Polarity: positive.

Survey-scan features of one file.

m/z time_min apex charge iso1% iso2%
491.447 14.10 5.0e1 - - -
397.358 14.10 4.5e1 - - -
535.506 14.10 4.2e1 - - -
570.465 14.10 1.5e2 1 37 -
335.281 14.10 5.1e1 - - -
554.560 14.10 4.9e1 - - -
478.438 14.11 1.0e2 - - -
498.411 14.11 6.5e1 - - -
113.969 14.11 4.6e1 - - -
371.108 14.12 6.5e1 - - -
600.548 14.12 5.0e1 - - -
516.450 14.12 5.0e1 - - -
154.971 14.12 4.8e1 - - -
662.240 14.12 4.6e1 - - -
614.489 14.13 1.6e2 - - -
460.397 14.13 7.8e1 - - -
440.423 14.14 1.5e2 - - -
451.414 14.14 8.1e1 - - -
141.988 14.14 7.1e1 - - -
477.431 14.14 6.6e1 - - -
425.396 14.14 6.5e1 - - -
481.453 14.14 4.3e1 - - -
553.437 14.14 3.6e1 - - -
422.378 14.15 1.1e2 - - -
602.570 14.15 5.7e1 1 60 -
563.535 14.15 5.4e1 - - -
529.441 14.15 4.7e1 - - -
115.970 14.15 4.3e1 - - -
523.505 14.15 3.8e1 - - -
485.388 14.15 3.7e1 - - -
186.984 14.16 9.8e1 - - -
558.508 14.16 4.8e1 - - -
458.379 14.16 4.8e1 - - -
433.359 14.16 4.7e1 - - -
407.347 14.16 3.7e1 - - -
410.373 14.16 1.3e2 - - -
527.444 14.16 6.6e1 - - -
560.522 14.16 6.3e1 - - -
394.349 14.16 5.3e1 - - -
486.418 14.16 5.1e1 - - -
